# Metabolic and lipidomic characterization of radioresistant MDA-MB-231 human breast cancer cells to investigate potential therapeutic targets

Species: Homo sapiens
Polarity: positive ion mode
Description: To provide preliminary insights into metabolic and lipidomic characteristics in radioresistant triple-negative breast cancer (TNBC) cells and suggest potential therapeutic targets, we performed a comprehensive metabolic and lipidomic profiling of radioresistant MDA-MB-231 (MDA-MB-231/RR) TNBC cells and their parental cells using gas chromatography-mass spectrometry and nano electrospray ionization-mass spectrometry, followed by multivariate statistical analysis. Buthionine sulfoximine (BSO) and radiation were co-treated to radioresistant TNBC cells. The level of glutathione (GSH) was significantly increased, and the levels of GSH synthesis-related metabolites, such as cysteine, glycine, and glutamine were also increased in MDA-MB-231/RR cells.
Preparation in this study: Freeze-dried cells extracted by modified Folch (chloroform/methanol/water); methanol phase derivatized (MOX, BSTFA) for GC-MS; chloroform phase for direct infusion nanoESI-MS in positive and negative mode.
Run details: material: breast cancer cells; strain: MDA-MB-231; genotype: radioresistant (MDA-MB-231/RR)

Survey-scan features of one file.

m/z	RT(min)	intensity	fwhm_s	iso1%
1026.5	1.62	1.8e4	2	69
777.1	1.62	1.8e4	9	-
780.4	1.62	2.3e4	4	-
986.5	1.62	2.1e4	6	-
623.0	1.62	2.4e4	3	-
564.2	1.62	2.4e4	5	-
810.5	1.63	2.5e4	5	-
641.5	1.63	2.3e4	11	-
820.9	1.63	2.2e4	2	-
752.5	1.63	2.1e4	5	59
677.3	1.63	1.9e4	1	-
532.1	1.63	3.2e4	2	-
721.3	1.63	2.9e4	3	47
677.1	1.63	2.3e4	2	-
579.7	1.63	2.2e4	10	-
613.3	1.63	2.1e4	2	-
766.5	1.63	2.1e4	6	58
774.7	1.63	2.5e4	5	74
595.9	1.63	2.2e4	4	-
822.4	1.63	3.2e4	2	-
671.0	1.63	1.9e4	3	-
808.7	1.63	3.3e4	5	-
985.5	1.63	3.0e4	4	-
895.6	1.63	3.0e4	4	-
626.8	1.63	2.6e4	2	-
594.4	1.63	2.6e4	1	-
576.2	1.63	2.4e4	4	-
1035.5	1.63	2.4e4	9	-
613.1	1.63	2.3e4	4	-
769.4	1.63	1.9e4	3	-
1039.4	1.63	1.9e4	1	-
834.9	1.63	1.8e4	1	-
777.3	1.63	1.8e4	4	-
758.2	1.64	3.0e4	2	-
815.6	1.64	2.4e4	5	-
744.4	1.64	2.4e4	3	-
564.1	1.64	2.2e4	5	-
795.4	1.64	2.1e4	3	-
813.9	1.64	2.1e4	1	-
607.9	1.64	2.1e4	4	-
1014.1	1.64	2.9e4	2	-
706.5	1.64	2.4e4	10	-
591.0	1.64	2.3e4	4	-
768.1	1.64	2.0e4	1	-
792.7	1.64	1.9e4	2	-
625.4	1.64	1.9e4	4	-
610.6	1.64	2.9e4	2	-
820.4	1.64	2.7e4	2	-
746.2	1.64	2.6e4	3	-
835.0	1.64	2.4e4	16	-
1128.5	1.64	1.9e4	2	-
532.2	1.64	3.4e4	2	-
826.2	1.64	2.4e4	2	-
895.5	1.64	2.3e4	1	-
798.6	1.64	2.2e4	3	-
1043.0	1.64	2.0e4	9	-
1038.1	1.64	1.9e4	2	-
590.7	1.65	2.7e4	3	-
1014.5	1.65	2.5e4	1	-
718.7	1.65	2.2e4	1	-
815.9	1.65	2.1e4	6	-
772.5	1.65	1.9e4	6	-
805.0	1.65	3.6e4	3	-
1008.8	1.65	2.8e4	3	-
532.5	1.65	2.3e4	1	-
721.1	1.65	2.1e4	1	-
986.4	1.65	2.1e4	5	62
684.9	1.65	1.9e4	7	-
532.1	1.65	3.1e4	2	-
759.0	1.65	2.9e4	4	-
797.5	1.65	2.3e4	5	-
718.4	1.65	2.3e4	8	-
582.3	1.65	2.1e4	3	-
834.5	1.65	2.0e4	9	-
610.5	1.65	3.3e4	13	-
1040.9	1.65	2.0e4	1	69
792.2	1.65	1.9e4	4	-
756.5	1.65	1.9e4	6	-
835.5	1.65	1.9e4	6	-
1027.6	1.65	1.8e4	2	-
522.1	1.65	1.8e4	2	-
783.6	1.65	2.9e4	3	-
627.0	1.65	2.3e4	8	62
836.1	1.65	1.9e4	2	-
598.9	1.65	1.9e4	4	-
686.3	1.65	1.8e4	4	-
508.8	1.66	2.4e4	1	-
833.5	1.66	2.4e4	2	-
685.2	1.66	2.1e4	5	-
794.8	1.66	2.0e4	7	-
780.4	1.66	2.0e4	4	-
813.0	1.66	2.0e4	3	73
616.0	1.66	1.8e4	5	-
816.8	1.66	3.1e4	3	-
703.5	1.66	2.7e4	7	-
1039.0	1.66	2.0e4	14	-
625.5	1.66	2.0e4	1	-
627.5	1.66	1.8e4	5	-
593.1	1.66	3.5e4	7	-
820.3	1.66	3.5e4	3	-
904.6	1.66	2.5e4	3	-
809.5	1.66	2.4e4	3	-
1033.3	1.66	2.4e4	5	100
642.5	1.66	2.1e4	3	-
1039.1	1.66	1.9e4	1	-
816.6	1.66	3.6e4	5	-
585.2	1.66	2.7e4	4	-
624.8	1.66	2.4e4	2	-
810.6	1.66	2.3e4	5	62
747.4	1.66	2.2e4	10	-
1041.3	1.66	2.0e4	4	-
668.2	1.66	1.8e4	7	-
594.6	1.66	3.5e4	11	-
592.8	1.66	3.4e4	2	-
609.0	1.66	3.3e4	5	-
822.7	1.66	2.8e4	5	71
609.5	1.66	2.7e4	5	-
577.0	1.66	2.2e4	5	-
504.5	1.66	2.0e4	1	-
706.7	1.66	1.8e4	1	-
579.2	1.67	2.9e4	2	-
832.9	1.67	2.7e4	11	-
773.0	1.67	2.5e4	1	-
832.1	1.67	2.4e4	11	-
522.3	1.67	2.2e4	6	-
821.5	1.67	1.9e4	4	-
833.0	1.67	2.4e4	7	-
811.4	1.67	2.1e4	1	-
564.3	1.67	2.0e4	10	-
1168.5	1.67	1.9e4	2	-
1056.4	1.67	1.9e4	6	-
565.1	1.67	1.8e4	7	-
850.6	1.67	1.8e4	1	-
814.6	1.67	2.8e4	4	-
504.6	1.67	2.0e4	5	-
773.5	1.67	1.9e4	14	-
763.5	1.67	1.9e4	9	-
623.1	1.67	1.8e4	7	-
642.1	1.67	2.3e4	5	-
522.0	1.67	2.1e4	3	-
585.1	1.67	2.1e4	1	-
641.5	1.67	2.0e4	3	-
744.7	1.67	1.9e4	2	-
822.4	1.67	1.9e4	2	-
824.8	1.67	1.8e4	1	-
616.8	1.67	1.8e4	4	49
718.1	1.67	2.2e4	3	-
687.8	1.67	2.0e4	2	-
612.8	1.67	1.9e4	1	-
609.2	1.68	3.2e4	6	-
748.5	1.68	3.0e4	9	-
799.4	1.68	2.5e4	11	-
790.3	1.68	2.4e4	8	-
732.0	1.68	2.2e4	3	-
522.7	1.68	2.2e4	23	-
608.3	1.68	2.0e4	2	-
823.1	1.68	2.0e4	2	-
523.1	1.68	1.9e4	4	-
1041.0	1.68	1.8e4	5	-
778.3	1.68	1.8e4	8	-
819.4	1.68	3.6e4	1	-
730.6	1.68	1.9e4	5	-
641.1	1.68	1.9e4	2	-
639.0	1.68	1.8e4	1	-
895.8	1.68	2.7e4	13	-
762.9	1.68	2.3e4	4	-
758.1	1.68	2.8e4	5	-
896.4	1.68	2.5e4	4	-
606.9	1.68	1.9e4	10	-
811.8	1.69	2.2e4	2	-
768.7	1.69	2.1e4	2	-
721.7	1.69	1.9e4	1	-
831.4	1.69	1.8e4	4	-
774.4	1.69	3.0e4	3	-
480.6	1.69	2.2e4	12	-
670.3	1.69	1.8e4	1	-
750.5	1.69	1.8e4	3	-
1009.3	1.69	3.5e4	5	-
782.6	1.69	3.2e4	5	-
775.3	1.69	2.7e4	13	-
816.5	1.69	2.4e4	2	-
841.0	1.69	2.4e4	1	-
780.6	1.69	2.2e4	2	-
624.2	1.69	2.2e4	8	-
706.7	1.69	2.1e4	2	-
834.0	1.69	2.0e4	2	-
721.5	1.69	1.9e4	1	-
809.4	1.69	1.8e4	4	-
615.1	1.69	2.5e4	8	-
585.2	1.69	2.1e4	2	-
684.0	1.69	1.9e4	2	-
752.4	1.69	1.8e4	4	-
819.7	1.70	3.1e4	1	-
817.7	1.70	2.9e4	9	-
944.2	1.70	2.3e4	6	-
772.6	1.70	2.2e4	10	-
531.8	1.70	2.0e4	2	-
624.8	1.70	2.5e4	5	-
776.7	1.70	2.3e4	10	-
614.5	1.70	2.1e4	2	-
773.9	1.70	1.9e4	7	-
833.5	1.70	1.8e4	3	-
608.6	1.70	3.3e4	9	-
798.8	1.70	2.8e4	10	-
613.4	1.70	2.4e4	2	-
1055.8	1.70	2.1e4	10	-
790.9	1.70	2.1e4	1	-
1042.1	1.70	2.0e4	3	-
730.5	1.70	1.9e4	6	-
735.3	1.70	1.9e4	7	-
1009.0	1.70	3.1e4	2	-
1014.6	1.70	3.0e4	4	-
799.3	1.70	2.8e4	9	-
1033.6	1.70	2.2e4	3	-
532.4	1.70	2.2e4	1	-
640.7	1.70	2.0e4	6	-
824.8	1.70	2.0e4	7	-
986.2	1.70	2.0e4	1	-
822.3	1.70	1.8e4	2	-
850.2	1.70	1.8e4	2	63
610.1	1.70	2.6e4	5	-
799.4	1.70	2.4e4	10	-
798.1	1.70	2.0e4	10	-
894.8	1.70	1.9e4	2	-
611.6	1.71	3.3e4	6	57
808.6	1.71	3.1e4	10	-
592.5	1.71	3.1e4	4	-
1035.5	1.71	2.5e4	9	-
522.5	1.71	2.3e4	13	-
580.2	1.71	2.2e4	1	-
811.1	1.71	2.1e4	3	-
987.4	1.71	2.0e4	4	-
1033.6	1.71	2.0e4	7	-
825.5	1.71	1.9e4	2	-
630.9	1.71	1.9e4	16	-
750.4	1.71	1.8e4	4	-
774.9	1.71	2.6e4	8	-
718.4	1.71	2.6e4	8	-
776.4	1.71	2.4e4	2	65
836.2	1.71	1.8e4	4	-
986.0	1.71	1.8e4	5	-
734.6	1.71	3.3e4	9	-
796.1	1.71	2.7e4	6	67
584.8	1.71	2.5e4	5	-
576.9	1.71	2.3e4	3	-
1058.0	1.71	2.1e4	1	-
625.3	1.71	2.0e4	1	-
793.5	1.71	1.9e4	2	-
807.7	1.71	1.8e4	2	-
615.2	1.71	1.8e4	1	-
782.6	1.71	3.0e4	8	-
596.0	1.71	2.9e4	4	-
1036.2	1.71	2.4e4	8	-
986.6	1.71	2.3e4	1	-
876.5	1.71	2.2e4	9	-
822.6	1.71	2.2e4	4	-
591.8	1.71	2.1e4	9	-
1054.5	1.71	2.0e4	6	-
922.6	1.71	1.9e4	1	-
983.3	1.71	1.8e4	2	-
819.9	1.71	3.4e4	3	-
508.6	1.71	3.3e4	4	-
721.4	1.71	2.6e4	6	-
1040.3	1.71	2.0e4	6	-
639.6	1.71	2.0e4	7	-
532.1	1.72	3.3e4	6	-
594.8	1.72	3.3e4	2	-
804.8	1.72	2.8e4	2	-
703.5	1.72	2.5e4	3	-
1169.2	1.72	2.3e4	3	-
984.6	1.72	2.1e4	5	-
825.3	1.72	2.0e4	6	-
703.1	1.72	1.9e4	3	-
1008.6	1.72	2.6e4	3	-
758.2	1.72	2.5e4	1	-
1020.6	1.72	1.9e4	1	-
579.9	1.72	1.9e4	13	-
766.4	1.72	2.3e4	2	-
811.5	1.72	2.1e4	8	-
504.6	1.72	2.0e4	5	-
752.5	1.72	1.8e4	2	-
586.2	1.72	1.8e4	6	-
986.5	1.72	2.7e4	4	-
817.4	1.72	2.5e4	6	-
590.3	1.72	2.1e4	5	-
616.8	1.72	1.9e4	4	-
625.2	1.72	2.4e4	5	-
821.2	1.72	2.3e4	1	-
797.9	1.72	2.1e4	9	-
719.6	1.72	2.0e4	5	-
1032.9	1.72	2.0e4	2	-
685.1	1.72	2.0e4	4	-
686.6	1.72	1.9e4	1	-
595.7	1.72	1.9e4	1	-
687.7	1.72	1.8e4	4	-
562.7	1.73	2.2e4	2	-
813.4	1.73	2.1e4	2	-
606.9	1.73	2.0e4	9	-
1009.9	1.73	2.4e4	1	-
564.5	1.73	2.2e4	3	-
744.6	1.73	2.0e4	6	-
772.8	1.73	1.9e4	4	-
537.3	1.73	2.2e4	3	-
734.1	1.73	2.2e4	4	-
811.6	1.73	2.1e4	0	-
780.4	1.73	2.0e4	3	-
985.5	1.73	3.1e4	2	-
809.9	1.73	2.1e4	3	-
775.2	1.73	2.0e4	2	-
748.8	1.73	1.9e4	3	-
1028.0	1.74	2.9e4	2	-
613.0	1.74	2.7e4	8	-
585.0	1.74	2.4e4	4	-
776.5	1.74	2.3e4	4	-
612.7	1.74	2.0e4	3	-
896.0	1.74	2.4e4	6	-
685.0	1.74	2.2e4	1	-
564.9	1.74	1.9e4	3	-
762.6	1.74	3.2e4	10	-
576.4	1.74	2.9e4	8	-
733.6	1.74	2.8e4	8	-
823.3	1.74	2.5e4	3	-
782.8	1.74	2.4e4	2	-
834.3	1.74	2.3e4	4	-
1044.3	1.74	2.2e4	4	-
720.0	1.74	2.0e4	1	-
626.3	1.74	1.9e4	2	-
1042.1	1.74	1.9e4	5	-
1014.1	1.74	3.0e4	13	-
823.6	1.74	2.3e4	6	-
813.0	1.74	2.1e4	18	-
986.4	1.74	2.0e4	1	-
820.2	1.74	3.3e4	3	-
775.7	1.74	2.1e4	3	-
798.7	1.75	3.2e4	5	-
747.7	1.75	2.5e4	3	-
704.4	1.75	2.4e4	12	56
1168.5	1.75	2.2e4	1	-
719.3	1.75	2.2e4	2	-
641.3	1.75	2.3e4	5	-
795.8	1.75	2.1e4	3	-
795.5	1.75	2.0e4	17	-
833.7	1.75	2.0e4	3	-
790.1	1.75	2.9e4	4	-
814.8	1.75	2.7e4	10	-
607.3	1.75	1.9e4	5	-
686.1	1.75	1.8e4	6	-
640.1	1.75	1.8e4	1	-
591.0	1.75	2.0e4	5	-
624.5	1.75	2.0e4	7	-
1009.5	1.75	3.4e4	1	-
783.5	1.75	2.7e4	2	-
747.4	1.75	2.4e4	4	-
641.7	1.75	2.4e4	9	-
575.9	1.75	2.2e4	5	-
773.3	1.75	2.0e4	7	-
756.5	1.75	1.9e4	5	-
616.0	1.75	1.9e4	7	-
692.7	1.75	1.9e4	2	-
826.1	1.75	1.9e4	2	-
1036.6	1.76	2.4e4	4	87
623.0	1.76	2.1e4	17	-
576.6	1.76	2.8e4	5	-
806.2	1.76	2.4e4	12	-
1036.8	1.76	2.4e4	2	90
577.9	1.76	2.3e4	5	-
532.4	1.76	2.2e4	2	-
850.4	1.76	1.9e4	5	-
606.5	1.76	1.9e4	2	-
733.5	1.76	3.0e4	3	-
509.1	1.76	1.9e4	2	-
609.0	1.76	3.1e4	6	-
612.7	1.76	2.6e4	9	-
624.9	1.76	2.3e4	5	-
1041.6	1.76	2.1e4	5	-
796.2	1.76	2.0e4	7	-
813.1	1.76	2.0e4	5	-
1029.0	1.76	2.0e4	2	78
814.9	1.76	2.8e4	5	-
985.2	1.76	2.7e4	4	82
774.1	1.76	2.2e4	5	-
780.5	1.76	2.2e4	5	74
782.2	1.76	2.2e4	1	-
752.3	1.76	2.0e4	3	-
776.9	1.76	2.0e4	2	-
817.4	1.77	2.8e4	3	-
821.5	1.77	2.0e4	1	-
704.9	1.77	2.0e4	4	-
643.2	1.77	1.9e4	5	-
585.2	1.77	2.7e4	4	-
805.9	1.77	2.1e4	7	-
1034.4	1.77	1.8e4	1	-
623.4	1.77	2.6e4	1	-
906.5	1.77	2.2e4	1	-
762.9	1.77	2.1e4	4	-
1041.3	1.77	2.1e4	6	-
508.7	1.77	3.4e4	2	-
746.6	1.77	3.1e4	2	-
590.9	1.77	2.3e4	3	-
824.4	1.77	2.3e4	1	-
